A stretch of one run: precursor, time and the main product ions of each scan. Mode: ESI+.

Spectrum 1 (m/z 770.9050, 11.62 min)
mz:158.964 | intensity:11.4
mz:226.951 | intensity:100.0
mz:294.942 | intensity:10.9
mz:362.928 | intensity:25.9
mz:430.913 | intensity:25.8
mz:469.925 | intensity:11.2
mz:498.900 | intensity:40.8
mz:566.886 | intensity:20.5
mz:567.907 | intensity:8.4
mz:634.877 | intensity:19.5
mz:702.854 | intensity:9.1
mz:719.834 | intensity:7.5
mz:767.534 | intensity:9.2
mz:768.479 | intensity:7.9

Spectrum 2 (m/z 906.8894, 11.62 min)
mz:158.964 | intensity:9.8
mz:226.951 | intensity:100.0
mz:227.952 | intensity:13.8
mz:294.932 | intensity:12.6
mz:311.290 | intensity:10.8
mz:362.926 | intensity:27.3
mz:430.917 | intensity:20.7
mz:494.562 | intensity:11.1
mz:498.908 | intensity:12.6
mz:566.887 | intensity:16.8
mz:634.875 | intensity:21.5
mz:770.857 | intensity:19.7
mz:903.561 | intensity:24.1
mz:904.562 | intensity:19.5

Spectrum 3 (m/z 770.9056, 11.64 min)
mz:158.968 | intensity:19.1
mz:226.952 | intensity:100.0
mz:227.950 | intensity:12.4
mz:265.960 | intensity:10.8
mz:329.331 | intensity:11.5
mz:362.927 | intensity:43.8
mz:363.934 | intensity:10.2
mz:385.893 | intensity:10.4
mz:430.917 | intensity:35.3
mz:498.899 | intensity:47.1
mz:500.895 | intensity:11.3
mz:566.885 | intensity:13.7
mz:567.897 | intensity:12.8
mz:634.866 | intensity:26.9

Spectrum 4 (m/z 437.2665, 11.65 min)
mz:236.985 | intensity:69.7
mz:242.279 | intensity:63.7
mz:260.269 | intensity:66.7
mz:288.122 | intensity:71.2
mz:307.243 | intensity:63.7
mz:321.877 | intensity:74.3
mz:374.270 | intensity:68.2
mz:399.289 | intensity:63.7
mz:434.287 | intensity:96.9
mz:434.324 | intensity:77.3
mz:435.088 | intensity:71.2
mz:435.222 | intensity:96.9
mz:435.341 | intensity:63.7
mz:435.370 | intensity:100.0

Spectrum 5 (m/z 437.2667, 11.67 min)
mz:242.282 | intensity:51.8
mz:264.841 | intensity:72.3
mz:301.135 | intensity:51.8
mz:315.165 | intensity:49.4
mz:320.870 | intensity:48.2
mz:339.978 | intensity:49.4
mz:368.045 | intensity:49.4
mz:371.162 | intensity:59.1
mz:395.204 | intensity:49.4
mz:417.313 | intensity:51.8
mz:434.270 | intensity:49.4
mz:435.207 | intensity:55.4
mz:435.287 | intensity:81.9
mz:435.341 | intensity:100.0

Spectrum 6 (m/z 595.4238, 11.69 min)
mz:102.055 | intensity:38.9
mz:184.886 | intensity:94.6
mz:226.952 | intensity:85.5
mz:259.124 | intensity:45.8
mz:268.311 | intensity:38.1
mz:294.939 | intensity:72.5
mz:305.209 | intensity:43.5
mz:345.230 | intensity:43.5
mz:362.933 | intensity:46.5
mz:525.288 | intensity:100.0
mz:587.592 | intensity:43.5
mz:593.273 | intensity:48.1
mz:593.516 | intensity:39.7
mz:593.647 | intensity:48.1

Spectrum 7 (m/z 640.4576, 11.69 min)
mz:191.107 | intensity:47.2
mz:226.951 | intensity:100.0
mz:271.318 | intensity:44.4
mz:272.154 | intensity:65.7
mz:283.264 | intensity:99.1
mz:284.264 | intensity:46.3
mz:371.170 | intensity:44.4
mz:438.085 | intensity:51.9
mz:500.953 | intensity:50.0
mz:504.907 | intensity:45.4
mz:569.306 | intensity:45.4
mz:637.423 | intensity:47.2
mz:637.592 | intensity:64.8
mz:638.636 | intensity:94.4

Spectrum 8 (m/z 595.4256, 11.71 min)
mz:129.983 | intensity:23.5
mz:171.059 | intensity:23.0
mz:184.882 | intensity:21.7
mz:187.093 | intensity:24.0
mz:210.083 | intensity:24.4
mz:226.952 | intensity:100.0
mz:362.926 | intensity:26.3
mz:388.854 | intensity:34.1
mz:430.916 | intensity:36.9
mz:456.846 | intensity:21.7
mz:525.292 | intensity:35.5
mz:526.292 | intensity:38.3
mz:551.990 | intensity:23.0
mz:592.863 | intensity:24.4

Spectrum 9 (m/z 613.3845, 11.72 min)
mz:221.090 | intensity:70.3
mz:222.082 | intensity:39.2
mz:281.047 | intensity:40.0
mz:309.326 | intensity:38.5
mz:355.075 | intensity:94.0
mz:356.071 | intensity:100.0
mz:357.066 | intensity:70.3
mz:359.035 | intensity:64.4
mz:400.986 | intensity:65.9
mz:610.185 | intensity:96.3
mz:610.364 | intensity:37.0
mz:611.184 | intensity:76.3
mz:611.416 | intensity:43.0
mz:611.660 | intensity:71.1

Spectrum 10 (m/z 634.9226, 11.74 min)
mz:158.964 | intensity:44.3
mz:226.953 | intensity:91.6
mz:228.969 | intensity:20.3
mz:362.930 | intensity:100.0
mz:363.940 | intensity:28.4
mz:430.915 | intensity:56.7
mz:432.936 | intensity:16.5
mz:498.905 | intensity:31.9
mz:569.321 | intensity:34.3
mz:591.290 | intensity:21.6
mz:631.116 | intensity:15.1
mz:632.118 | intensity:37.3
mz:633.112 | intensity:26.5
mz:633.160 | intensity:16.5

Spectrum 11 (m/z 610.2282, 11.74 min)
mz:221.082 | intensity:27.4
mz:239.095 | intensity:24.2
mz:267.005 | intensity:26.5
mz:267.997 | intensity:16.6
mz:283.329 | intensity:16.6
mz:285.013 | intensity:22.1
mz:287.003 | intensity:13.7
mz:299.062 | intensity:22.3
mz:355.072 | intensity:100.0
mz:356.074 | intensity:34.1
mz:371.102 | intensity:25.7
mz:489.048 | intensity:14.3
mz:608.352 | intensity:13.7
mz:608.668 | intensity:15.8

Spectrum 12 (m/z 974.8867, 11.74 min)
mz:226.952 | intensity:100.0
mz:227.954 | intensity:19.8
mz:265.964 | intensity:15.5
mz:266.967 | intensity:13.1
mz:294.938 | intensity:18.3
mz:362.927 | intensity:64.9
mz:430.909 | intensity:32.5
mz:498.900 | intensity:24.4
mz:552.232 | intensity:12.6
mz:702.866 | intensity:12.9
mz:770.852 | intensity:19.6
mz:838.849 | intensity:30.5
mz:839.771 | intensity:13.3
mz:888.853 | intensity:12.2

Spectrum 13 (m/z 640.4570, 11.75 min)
mz:195.106 | intensity:43.2
mz:226.952 | intensity:40.1
mz:239.089 | intensity:41.7
mz:253.262 | intensity:40.9
mz:265.967 | intensity:47.7
mz:406.969 | intensity:39.4
mz:436.967 | intensity:47.0
mz:437.246 | intensity:40.9
mz:501.311 | intensity:39.4
mz:553.308 | intensity:47.7
mz:569.323 | intensity:100.0
mz:575.416 | intensity:43.2
mz:637.530 | intensity:45.4
mz:638.211 | intensity:59.9

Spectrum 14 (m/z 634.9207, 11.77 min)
mz:158.966 | intensity:33.1
mz:226.952 | intensity:87.7
mz:294.947 | intensity:13.6
mz:356.355 | intensity:12.0
mz:362.926 | intensity:100.0
mz:363.934 | intensity:13.4
mz:430.913 | intensity:90.2
mz:498.901 | intensity:32.0
mz:533.358 | intensity:11.8
mz:569.309 | intensity:16.6
mz:630.731 | intensity:11.1
mz:631.095 | intensity:19.0
mz:632.105 | intensity:16.1
mz:633.114 | intensity:22.2

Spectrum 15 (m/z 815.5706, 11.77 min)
mz:158.964 | intensity:22.7
mz:203.064 | intensity:25.4
mz:226.952 | intensity:100.0
mz:242.922 | intensity:17.1
mz:243.943 | intensity:22.4
mz:299.228 | intensity:17.1
mz:435.885 | intensity:16.7
mz:447.902 | intensity:17.7
mz:498.898 | intensity:19.7
mz:502.879 | intensity:18.7
mz:615.304 | intensity:17.7
mz:644.326 | intensity:19.7
mz:684.456 | intensity:19.1
mz:813.531 | intensity:18.4

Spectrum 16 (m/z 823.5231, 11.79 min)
mz:226.951 | intensity:51.3
mz:362.926 | intensity:36.4
mz:465.230 | intensity:66.5
mz:504.262 | intensity:35.6
mz:537.245 | intensity:36.9
mz:538.251 | intensity:100.0
mz:539.265 | intensity:33.5
mz:566.252 | intensity:33.1
mz:566.892 | intensity:47.4
mz:607.260 | intensity:47.9
mz:719.450 | intensity:36.0
mz:736.452 | intensity:43.7
mz:779.480 | intensity:41.5
mz:805.457 | intensity:47.4

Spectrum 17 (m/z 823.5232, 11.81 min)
mz:226.949 | intensity:67.3
mz:465.224 | intensity:76.9
mz:521.257 | intensity:47.0
mz:537.243 | intensity:54.6
mz:538.254 | intensity:81.6
mz:539.264 | intensity:45.8
mz:547.240 | intensity:55.4
mz:566.250 | intensity:43.4
mz:607.253 | intensity:86.5
mz:608.263 | intensity:51.4
mz:736.450 | intensity:100.0
mz:737.468 | intensity:56.2
mz:779.471 | intensity:45.8
mz:805.454 | intensity:58.2

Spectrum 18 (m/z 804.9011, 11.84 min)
mz:226.951 | intensity:100.0
mz:273.272 | intensity:10.7
mz:287.896 | intensity:9.8
mz:326.952 | intensity:10.2
mz:360.246 | intensity:12.8
mz:362.929 | intensity:12.6
mz:401.942 | intensity:10.0
mz:430.911 | intensity:18.3
mz:431.933 | intensity:10.4
mz:498.908 | intensity:11.9
mz:519.829 | intensity:11.1
mz:634.873 | intensity:22.6
mz:789.454 | intensity:17.1
mz:790.460 | intensity:11.3

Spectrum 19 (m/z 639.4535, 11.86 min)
mz:158.970 | intensity:50.5
mz:226.954 | intensity:94.4
mz:245.222 | intensity:43.9
mz:265.966 | intensity:82.3
mz:283.268 | intensity:52.4
mz:315.024 | intensity:61.7
mz:362.922 | intensity:67.3
mz:500.998 | intensity:45.8
mz:569.313 | intensity:100.0
mz:570.316 | intensity:60.8
mz:592.426 | intensity:43.9
mz:636.481 | intensity:66.4
mz:637.408 | intensity:54.2
mz:637.691 | intensity:56.1

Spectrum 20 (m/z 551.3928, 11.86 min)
mz:126.067 | intensity:34.7
mz:175.111 | intensity:31.9
mz:185.076 | intensity:37.5
mz:226.963 | intensity:38.9
mz:265.965 | intensity:32.7
mz:269.306 | intensity:34.0
mz:275.143 | intensity:40.3
mz:333.962 | intensity:34.0
mz:463.273 | intensity:36.1
mz:481.265 | intensity:100.0
mz:482.267 | intensity:70.8
mz:508.553 | intensity:45.9
mz:548.349 | intensity:34.0
mz:548.594 | intensity:33.3

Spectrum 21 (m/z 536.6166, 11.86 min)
mz:129.987 | intensity:29.8
mz:254.285 | intensity:33.0
mz:265.962 | intensity:95.7
mz:284.298 | intensity:100.0
mz:284.334 | intensity:26.1
mz:371.224 | intensity:26.6
mz:401.943 | intensity:27.1
mz:439.086 | intensity:27.7
mz:453.791 | intensity:27.7
mz:454.186 | intensity:27.7
mz:458.953 | intensity:37.2
mz:471.803 | intensity:30.3
mz:533.568 | intensity:59.6
mz:534.558 | intensity:48.4

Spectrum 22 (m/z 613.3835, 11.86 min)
mz:147.072 | intensity:62.2
mz:226.945 | intensity:84.2
mz:297.084 | intensity:58.5
mz:299.064 | intensity:57.3
mz:337.927 | intensity:57.3
mz:348.358 | intensity:62.2
mz:355.394 | intensity:65.8
mz:357.063 | intensity:97.6
mz:374.101 | intensity:58.5
mz:378.908 | intensity:65.8
mz:415.036 | intensity:56.1
mz:502.456 | intensity:59.8
mz:609.669 | intensity:100.0
mz:610.180 | intensity:98.8

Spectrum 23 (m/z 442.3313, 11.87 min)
mz:109.079 | intensity:69.7
mz:213.072 | intensity:86.4
mz:226.954 | intensity:71.2
mz:233.181 | intensity:81.8
mz:246.111 | intensity:71.2
mz:258.148 | intensity:65.1
mz:282.309 | intensity:100.0
mz:283.145 | intensity:66.6
mz:316.159 | intensity:63.6
mz:353.218 | intensity:66.6
mz:373.117 | intensity:65.1
mz:396.186 | intensity:69.7
mz:439.469 | intensity:71.2
mz:439.516 | intensity:69.7

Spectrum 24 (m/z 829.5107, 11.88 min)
mz:226.950 | intensity:24.2
mz:537.228 | intensity:77.5
mz:538.232 | intensity:38.2
mz:539.227 | intensity:28.7
mz:555.235 | intensity:43.3
mz:581.217 | intensity:100.0
mz:582.213 | intensity:22.2
mz:587.262 | intensity:46.4
mz:613.240 | intensity:43.3
mz:614.242 | intensity:39.3
mz:631.250 | intensity:86.3
mz:632.260 | intensity:22.5
mz:633.258 | intensity:22.5
mz:827.569 | intensity:26.6

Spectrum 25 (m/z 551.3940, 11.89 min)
mz:184.886 | intensity:43.6
mz:226.954 | intensity:69.1
mz:238.126 | intensity:51.8
mz:284.295 | intensity:44.5
mz:287.147 | intensity:46.3
mz:299.352 | intensity:45.4
mz:303.213 | intensity:41.8
mz:315.324 | intensity:60.0
mz:481.259 | intensity:100.0
mz:482.264 | intensity:75.4
mz:548.575 | intensity:60.0
mz:548.619 | intensity:64.5
mz:549.573 | intensity:44.5
mz:549.838 | intensity:50.0

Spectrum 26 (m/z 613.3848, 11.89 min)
mz:134.995 | intensity:56.6
mz:221.093 | intensity:71.1
mz:226.951 | intensity:63.8
mz:266.995 | intensity:100.0
mz:269.969 | intensity:56.6
mz:362.935 | intensity:66.2
mz:384.209 | intensity:56.6
mz:405.840 | intensity:54.2
mz:451.505 | intensity:59.0
mz:580.336 | intensity:67.4
mz:609.384 | intensity:55.4
mz:610.630 | intensity:81.9
mz:611.439 | intensity:56.6
mz:611.656 | intensity:67.4

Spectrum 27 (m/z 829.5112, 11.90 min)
mz:158.965 | intensity:18.5
mz:226.952 | intensity:31.9
mz:511.246 | intensity:36.2
mz:537.225 | intensity:100.0
mz:538.228 | intensity:33.3
mz:555.239 | intensity:51.8
mz:556.239 | intensity:16.3
mz:581.211 | intensity:67.3
mz:582.222 | intensity:27.8
mz:587.260 | intensity:43.0
mz:588.263 | intensity:30.9
mz:613.236 | intensity:47.1
mz:631.255 | intensity:83.7
mz:632.259 | intensity:22.0

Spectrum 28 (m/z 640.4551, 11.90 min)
mz:94.068 | intensity:61.6
mz:122.093 | intensity:52.5
mz:158.962 | intensity:88.9
mz:165.012 | intensity:56.6
mz:283.267 | intensity:100.0
mz:311.295 | intensity:75.7
mz:331.175 | intensity:50.5
mz:563.410 | intensity:51.5
mz:569.319 | intensity:70.7
mz:604.453 | intensity:54.6
mz:637.454 | intensity:65.7
mz:638.462 | intensity:77.8
mz:638.518 | intensity:84.8
mz:638.665 | intensity:82.8

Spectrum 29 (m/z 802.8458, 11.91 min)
mz:226.952 | intensity:47.3
mz:362.928 | intensity:29.3
mz:430.911 | intensity:15.7
mz:498.899 | intensity:17.9
mz:531.240 | intensity:74.4
mz:532.238 | intensity:17.9
mz:559.230 | intensity:26.2
mz:591.260 | intensity:100.0
mz:592.261 | intensity:15.1
mz:609.276 | intensity:25.3
mz:729.432 | intensity:15.1
mz:757.432 | intensity:42.8
mz:789.457 | intensity:85.4
mz:790.458 | intensity:15.6

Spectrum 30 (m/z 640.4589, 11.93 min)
mz:122.096 | intensity:67.5
mz:158.962 | intensity:69.2
mz:177.136 | intensity:45.3
mz:226.953 | intensity:61.5
mz:283.265 | intensity:65.8
mz:369.183 | intensity:43.6
mz:480.444 | intensity:45.3
mz:481.277 | intensity:50.4
mz:569.317 | intensity:100.0
mz:570.312 | intensity:47.0
mz:607.367 | intensity:47.8
mz:637.346 | intensity:49.6
mz:637.473 | intensity:53.8
mz:638.606 | intensity:64.1

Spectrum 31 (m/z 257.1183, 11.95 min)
mz:153.109 | intensity:76.1
mz:158.090 | intensity:82.6
mz:169.091 | intensity:95.6
mz:199.085 | intensity:100.0
mz:225.138 | intensity:78.3
mz:239.112 | intensity:84.8
mz:255.113 | intensity:60.8

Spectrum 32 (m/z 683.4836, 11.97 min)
mz:129.983 | intensity:55.1
mz:158.963 | intensity:49.0
mz:226.947 | intensity:99.0
mz:289.133 | intensity:50.0
mz:311.301 | intensity:54.1
mz:342.908 | intensity:50.0
mz:359.030 | intensity:47.0
mz:362.917 | intensity:70.4
mz:412.360 | intensity:50.0
mz:494.571 | intensity:47.0
mz:613.337 | intensity:100.0
mz:614.341 | intensity:51.0
mz:681.312 | intensity:50.0
mz:681.422 | intensity:88.8

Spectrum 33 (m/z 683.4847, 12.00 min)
mz:150.130 | intensity:69.1
mz:209.039 | intensity:60.5
mz:226.953 | intensity:88.9
mz:227.953 | intensity:61.7
mz:265.162 | intensity:62.9
mz:430.347 | intensity:60.5
mz:430.922 | intensity:85.2
mz:498.906 | intensity:59.3
mz:547.349 | intensity:66.7
mz:575.332 | intensity:100.0
mz:613.336 | intensity:69.1
mz:680.411 | intensity:59.3
mz:680.705 | intensity:56.8
mz:681.376 | intensity:62.9

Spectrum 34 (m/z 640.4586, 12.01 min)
mz:200.117 | intensity:52.0
mz:226.950 | intensity:60.6
mz:243.120 | intensity:46.2
mz:265.964 | intensity:46.2
mz:283.262 | intensity:68.3
mz:284.808 | intensity:71.2
mz:362.912 | intensity:45.2
mz:507.141 | intensity:72.1
mz:512.964 | intensity:46.2
mz:553.304 | intensity:52.9
mz:569.314 | intensity:100.0
mz:570.312 | intensity:62.5
mz:604.908 | intensity:47.1
mz:637.399 | intensity:67.3

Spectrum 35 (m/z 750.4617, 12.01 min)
mz:158.968 | intensity:4.8
mz:362.927 | intensity:5.0
mz:484.973 | intensity:5.3
mz:498.886 | intensity:6.8
mz:552.283 | intensity:4.7
mz:683.435 | intensity:6.3
mz:693.350 | intensity:10.0
mz:709.379 | intensity:100.0
mz:710.383 | intensity:49.0
mz:711.381 | intensity:36.1
mz:712.378 | intensity:21.6
mz:713.388 | intensity:8.4
mz:746.844 | intensity:15.5
mz:747.854 | intensity:17.0

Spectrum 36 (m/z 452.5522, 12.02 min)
mz:128.141 | intensity:70.4
mz:184.886 | intensity:100.0
mz:203.211 | intensity:57.8
mz:213.074 | intensity:56.3
mz:256.302 | intensity:46.5
mz:275.169 | intensity:64.8
mz:279.028 | intensity:62.0
mz:383.312 | intensity:62.0
mz:404.186 | intensity:56.3
mz:414.265 | intensity:53.5
mz:449.275 | intensity:60.6
mz:449.347 | intensity:49.3
mz:449.395 | intensity:56.3
mz:450.393 | intensity:95.8

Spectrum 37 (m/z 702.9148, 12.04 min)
mz:147.120 | intensity:11.6
mz:158.962 | intensity:28.7
mz:226.952 | intensity:100.0
mz:289.100 | intensity:12.4
mz:294.936 | intensity:15.9
mz:345.162 | intensity:13.4
mz:346.159 | intensity:12.1
mz:362.928 | intensity:36.7
mz:430.915 | intensity:83.8
mz:431.913 | intensity:11.8
mz:498.903 | intensity:48.6
mz:566.885 | intensity:34.2
mz:634.866 | intensity:11.5
mz:701.376 | intensity:14.7

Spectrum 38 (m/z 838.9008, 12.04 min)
mz:158.964 | intensity:22.4
mz:226.951 | intensity:100.0
mz:265.957 | intensity:8.5
mz:294.937 | intensity:9.9
mz:362.925 | intensity:11.2
mz:430.916 | intensity:11.6
mz:498.892 | intensity:10.1
mz:566.889 | intensity:10.6
mz:567.892 | intensity:13.8
mz:634.874 | intensity:15.9
mz:702.854 | intensity:7.2
mz:770.854 | intensity:7.6
mz:771.492 | intensity:12.0
mz:772.484 | intensity:9.5

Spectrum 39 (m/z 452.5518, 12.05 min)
mz:134.998 | intensity:64.8
mz:173.083 | intensity:100.0
mz:216.919 | intensity:79.6
mz:245.234 | intensity:66.7
mz:298.302 | intensity:77.8
mz:335.096 | intensity:74.1
mz:393.216 | intensity:88.9
mz:413.265 | intensity:83.3
mz:415.176 | intensity:79.6
mz:419.249 | intensity:79.6
mz:449.354 | intensity:77.8
mz:449.406 | intensity:57.4
mz:450.246 | intensity:81.5
mz:450.407 | intensity:64.8

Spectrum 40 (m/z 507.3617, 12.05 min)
mz:122.110 | intensity:29.6
mz:155.104 | intensity:37.0
mz:235.171 | intensity:31.5
mz:240.270 | intensity:29.0
mz:246.107 | intensity:49.4
mz:256.312 | intensity:42.6
mz:276.831 | intensity:29.6
mz:342.138 | intensity:37.0
mz:352.181 | intensity:30.9
mz:437.237 | intensity:76.6
mz:504.507 | intensity:44.5
mz:504.543 | intensity:35.2
mz:505.543 | intensity:100.0
mz:505.837 | intensity:31.5

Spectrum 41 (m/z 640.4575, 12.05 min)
mz:108.081 | intensity:50.5
mz:158.967 | intensity:50.5
mz:226.954 | intensity:68.4
mz:265.961 | intensity:91.6
mz:284.274 | intensity:51.6
mz:313.291 | intensity:51.6
mz:362.921 | intensity:82.1
mz:400.382 | intensity:54.7
mz:430.906 | intensity:65.3
mz:488.880 | intensity:48.4
mz:519.196 | intensity:47.4
mz:569.311 | intensity:100.0
mz:636.930 | intensity:63.2
mz:637.501 | intensity:47.4

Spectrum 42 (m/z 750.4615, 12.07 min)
mz:226.950 | intensity:2.2
mz:693.347 | intensity:3.4
mz:694.358 | intensity:2.1
mz:709.379 | intensity:100.0
mz:710.383 | intensity:36.1
mz:711.380 | intensity:43.7
mz:712.380 | intensity:17.3
mz:713.383 | intensity:4.4
mz:746.843 | intensity:3.1
mz:747.856 | intensity:4.0

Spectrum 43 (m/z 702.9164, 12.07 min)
mz:147.119 | intensity:13.1
mz:158.964 | intensity:41.3
mz:226.951 | intensity:100.0
mz:227.958 | intensity:17.8
mz:289.096 | intensity:21.9
mz:346.164 | intensity:13.5
mz:362.928 | intensity:19.3
mz:401.231 | intensity:15.9
mz:430.913 | intensity:73.9
mz:431.908 | intensity:18.0
mz:432.914 | intensity:16.7
mz:498.901 | intensity:24.6
mz:566.885 | intensity:22.8
mz:701.392 | intensity:21.5

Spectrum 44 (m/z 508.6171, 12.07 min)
mz:111.043 | intensity:32.2
mz:173.050 | intensity:35.5
mz:242.283 | intensity:33.6
mz:256.302 | intensity:30.3
mz:265.962 | intensity:100.0
mz:270.312 | intensity:32.9
mz:287.109 | intensity:32.9
mz:376.204 | intensity:34.9
mz:430.025 | intensity:38.8
mz:437.232 | intensity:36.2
mz:441.300 | intensity:40.8
mz:492.323 | intensity:30.3
mz:505.542 | intensity:90.8
mz:506.563 | intensity:59.2

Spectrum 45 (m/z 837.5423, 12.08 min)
mz:158.963 | intensity:10.2
mz:226.952 | intensity:100.0
mz:294.940 | intensity:12.0
mz:362.924 | intensity:15.7
mz:430.910 | intensity:19.9
mz:566.885 | intensity:27.0
mz:567.885 | intensity:10.4
mz:634.876 | intensity:24.3
mz:639.270 | intensity:9.4
mz:702.861 | intensity:12.8
mz:736.445 | intensity:9.3
mz:770.844 | intensity:11.7
mz:772.481 | intensity:9.1
mz:833.486 | intensity:10.4

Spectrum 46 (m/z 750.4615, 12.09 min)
mz:693.352 | intensity:3.2
mz:709.381 | intensity:100.0
mz:710.382 | intensity:40.6
mz:711.380 | intensity:48.4
mz:712.383 | intensity:18.1
mz:713.382 | intensity:3.7

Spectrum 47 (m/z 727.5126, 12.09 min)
mz:119.085 | intensity:28.5
mz:179.069 | intensity:22.3
mz:226.955 | intensity:22.7
mz:243.940 | intensity:19.6
mz:244.117 | intensity:20.0
mz:479.114 | intensity:19.2
mz:566.904 | intensity:21.5
mz:586.535 | intensity:18.5
mz:642.452 | intensity:25.0
mz:681.469 | intensity:25.0
mz:685.441 | intensity:100.0
mz:686.436 | intensity:39.2
mz:702.886 | intensity:17.7
mz:725.507 | intensity:25.4

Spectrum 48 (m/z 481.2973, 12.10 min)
mz:140.958 | intensity:21.2
mz:185.048 | intensity:19.8
mz:228.118 | intensity:19.4
mz:246.111 | intensity:22.1
mz:289.170 | intensity:20.7
mz:311.070 | intensity:19.8
mz:381.157 | intensity:21.2
mz:413.268 | intensity:36.9
mz:441.293 | intensity:100.0
mz:442.301 | intensity:38.8
mz:444.941 | intensity:18.5
mz:479.249 | intensity:21.2
mz:479.293 | intensity:23.0
mz:479.517 | intensity:23.4

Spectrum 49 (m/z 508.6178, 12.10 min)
mz:158.961 | intensity:54.9
mz:171.061 | intensity:33.3
mz:252.280 | intensity:31.4
mz:265.970 | intensity:32.7
mz:284.264 | intensity:30.1
mz:294.940 | intensity:36.6
mz:304.985 | intensity:38.6
mz:318.792 | intensity:29.4
mz:441.302 | intensity:100.0
mz:447.787 | intensity:32.7
mz:449.798 | intensity:31.4
mz:459.246 | intensity:39.9
mz:505.545 | intensity:60.2
mz:506.552 | intensity:53.6

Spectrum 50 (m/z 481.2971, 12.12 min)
mz:213.072 | intensity:23.0
mz:227.203 | intensity:26.2
mz:243.937 | intensity:23.0
mz:256.265 | intensity:38.5
mz:293.176 | intensity:28.3
mz:356.967 | intensity:27.8
mz:411.242 | intensity:23.5
mz:437.231 | intensity:26.7
mz:441.298 | intensity:100.0
mz:442.304 | intensity:63.7
mz:478.520 | intensity:39.0
mz:479.245 | intensity:34.2
mz:479.514 | intensity:23.5
mz:479.781 | intensity:30.0

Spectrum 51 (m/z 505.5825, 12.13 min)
mz:128.012 | intensity:33.1
mz:171.066 | intensity:30.0
mz:184.110 | intensity:31.2
mz:199.088 | intensity:30.6
mz:284.294 | intensity:38.7
mz:287.143 | intensity:30.0
mz:311.948 | intensity:31.2
mz:418.232 | intensity:32.5
mz:435.751 | intensity:30.0
mz:437.234 | intensity:100.0
mz:438.254 | intensity:30.6
mz:441.297 | intensity:47.5
mz:503.281 | intensity:66.3
mz:503.519 | intensity:32.5

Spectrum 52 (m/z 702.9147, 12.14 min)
mz:147.114 | intensity:11.9
mz:158.963 | intensity:73.2
mz:226.952 | intensity:100.0
mz:289.099 | intensity:23.8
mz:345.161 | intensity:41.5
mz:361.143 | intensity:15.0
mz:362.926 | intensity:25.4
mz:402.230 | intensity:11.5
mz:430.914 | intensity:83.0
mz:431.917 | intensity:19.7
mz:498.903 | intensity:49.4
mz:499.907 | intensity:12.4
mz:566.887 | intensity:13.5
mz:701.395 | intensity:24.7

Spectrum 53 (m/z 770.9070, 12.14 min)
mz:158.964 | intensity:28.2
mz:162.066 | intensity:10.2
mz:199.088 | intensity:8.0
mz:226.950 | intensity:100.0
mz:228.963 | intensity:7.9
mz:294.947 | intensity:7.6
mz:362.930 | intensity:26.7
mz:430.911 | intensity:26.9
mz:441.787 | intensity:8.0
mz:498.901 | intensity:28.7
mz:499.903 | intensity:10.7
mz:566.890 | intensity:30.6
mz:701.381 | intensity:12.5
mz:702.847 | intensity:8.7

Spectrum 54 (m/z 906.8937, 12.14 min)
mz:158.963 | intensity:24.6
mz:226.952 | intensity:100.0
mz:362.927 | intensity:46.1
mz:430.924 | intensity:16.9
mz:494.565 | intensity:23.6
mz:495.577 | intensity:18.8
mz:498.906 | intensity:34.5
mz:566.889 | intensity:22.5
mz:634.871 | intensity:55.4
mz:635.881 | intensity:18.4
mz:702.862 | intensity:25.3
mz:703.875 | intensity:17.6
mz:770.851 | intensity:35.1
mz:903.573 | intensity:34.3

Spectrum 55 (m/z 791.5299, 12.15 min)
mz:226.951 | intensity:27.5
mz:533.254 | intensity:39.8
mz:534.256 | intensity:23.4
mz:535.262 | intensity:18.6
mz:592.262 | intensity:13.1
mz:593.275 | intensity:100.0
mz:594.277 | intensity:23.0
mz:595.283 | intensity:18.5
mz:709.378 | intensity:21.1
mz:710.384 | intensity:21.5
mz:711.374 | intensity:18.2
mz:712.380 | intensity:15.1
mz:732.451 | intensity:18.2
mz:733.453 | intensity:12.0

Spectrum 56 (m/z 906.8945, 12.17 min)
mz:158.963 | intensity:19.0
mz:162.063 | intensity:9.3
mz:226.951 | intensity:100.0
mz:362.927 | intensity:41.9
mz:430.911 | intensity:18.4
mz:469.923 | intensity:9.3
mz:494.567 | intensity:11.9
mz:498.905 | intensity:15.9
mz:566.886 | intensity:10.2
mz:634.878 | intensity:11.7
mz:702.864 | intensity:32.9
mz:770.852 | intensity:13.7
mz:903.566 | intensity:21.1
mz:904.565 | intensity:20.1

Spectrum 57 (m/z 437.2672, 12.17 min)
mz:184.886 | intensity:59.3
mz:199.088 | intensity:74.5
mz:231.215 | intensity:93.2
mz:300.968 | intensity:69.5
mz:315.306 | intensity:81.3
mz:320.864 | intensity:62.7
mz:321.862 | intensity:71.2
mz:345.104 | intensity:91.5
mz:369.190 | intensity:84.7
mz:371.158 | intensity:64.4
mz:372.190 | intensity:61.0
mz:372.981 | intensity:74.5
mz:397.017 | intensity:96.6
mz:435.755 | intensity:100.0

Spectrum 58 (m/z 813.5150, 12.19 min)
mz:158.970 | intensity:5.4
mz:226.951 | intensity:8.3
mz:247.201 | intensity:3.3
mz:341.201 | intensity:3.3
mz:537.912 | intensity:3.8
mz:538.840 | intensity:3.4
mz:539.241 | intensity:100.0
mz:540.245 | intensity:35.2
mz:540.913 | intensity:4.1
mz:541.246 | intensity:11.1
mz:583.228 | intensity:3.5
mz:810.565 | intensity:5.1
mz:810.791 | intensity:4.5
mz:811.709 | intensity:3.6

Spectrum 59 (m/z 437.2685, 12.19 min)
mz:127.110 | intensity:53.6
mz:154.093 | intensity:40.2
mz:165.012 | intensity:48.4
mz:177.025 | intensity:50.5
mz:184.886 | intensity:44.3
mz:216.870 | intensity:41.2
mz:225.081 | intensity:42.3
mz:265.966 | intensity:39.2
mz:298.344 | intensity:44.3
mz:362.162 | intensity:40.2
mz:369.190 | intensity:40.2
mz:375.175 | intensity:55.7
mz:377.240 | intensity:61.9
mz:434.290 | intensity:100.0

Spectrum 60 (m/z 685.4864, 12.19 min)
mz:167.058 | intensity:7.9
mz:226.951 | intensity:11.2
mz:265.961 | intensity:7.7
mz:268.995 | intensity:6.4
mz:294.933 | intensity:6.4
mz:341.025 | intensity:10.3
mz:355.067 | intensity:6.8
mz:359.034 | intensity:6.9
mz:376.220 | intensity:5.1
mz:429.088 | intensity:8.0
mz:430.095 | intensity:11.9
mz:489.092 | intensity:5.3
mz:681.413 | intensity:6.0
mz:683.432 | intensity:100.0

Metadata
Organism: Cyanobacteria
MS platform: maXis
Preparation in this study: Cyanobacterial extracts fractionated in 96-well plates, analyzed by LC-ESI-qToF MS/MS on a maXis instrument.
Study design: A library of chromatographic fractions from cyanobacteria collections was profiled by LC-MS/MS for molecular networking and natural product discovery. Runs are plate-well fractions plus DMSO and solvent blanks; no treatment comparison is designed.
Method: LC-ESI-qToF MS/MS, maXis
Dataset: Cyanobacteria
Repository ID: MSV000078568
